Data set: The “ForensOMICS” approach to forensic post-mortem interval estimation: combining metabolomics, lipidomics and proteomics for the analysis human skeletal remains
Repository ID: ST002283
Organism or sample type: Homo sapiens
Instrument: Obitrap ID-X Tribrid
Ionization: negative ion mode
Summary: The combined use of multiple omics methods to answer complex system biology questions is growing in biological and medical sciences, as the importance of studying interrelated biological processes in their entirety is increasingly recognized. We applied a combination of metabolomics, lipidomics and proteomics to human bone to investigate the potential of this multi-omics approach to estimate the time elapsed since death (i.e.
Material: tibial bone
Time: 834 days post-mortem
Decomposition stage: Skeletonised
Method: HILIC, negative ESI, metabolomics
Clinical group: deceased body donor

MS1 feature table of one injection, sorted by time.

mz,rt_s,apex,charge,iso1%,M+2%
521.492,446,1.2e5,1,39,-
821.537,446,5.9e4,1,46,39
614.534,446,5.7e4,1,49,-
973.538,446,4.8e4,1,65,-
833.554,446,4.4e4,1,47,31
1041.526,446,4.1e4,-,-,-
827.559,446,3.7e4,-,-,-
901.540,446,3.6e4,-,-,-
1004.646,446,3.2e4,-,-,-
926.630,446,2.9e4,1,63,-
765.571,447,1.1e5,1,44,29
936.659,447,1.1e5,1,65,22
715.568,447,5.8e4,1,40,-
905.553,447,5.5e4,1,65,-
867.527,447,4.1e4,1,69,-
1047.542,447,3.7e4,-,-,-
440.284,447,2.9e4,-,-,-
770.539,448,7.9e4,1,40,-
864.640,448,7.8e4,1,58,-
979.555,448,6.8e4,1,53,-
872.560,448,3.4e4,-,-,-
530.368,448,1.4e5,-,-,-
915.637,448,1.3e5,1,51,-
886.661,448,6.0e4,1,50,-
801.643,448,3.9e4,-,-,-
595.448,449,1.2e5,1,39,34
898.576,449,1.2e5,1,58,20
961.626,449,1.3e5,1,77,38
966.562,449,5.0e4,1,56,-
706.535,449,3.4e4,-,-,-
377.243,450,3.5e4,-,-,-
536.392,450,3.3e4,-,-,-
509.375,451,1.3e5,1,43,36
720.505,451,9.4e4,1,52,-
587.430,451,8.4e4,1,38,-
814.607,451,7.1e4,-,-,-
890.624,451,4.1e4,-,-,-
411.268,451,3.6e4,-,-,-
935.611,452,9.9e4,1,67,44
889.621,452,5.9e4,-,-,-
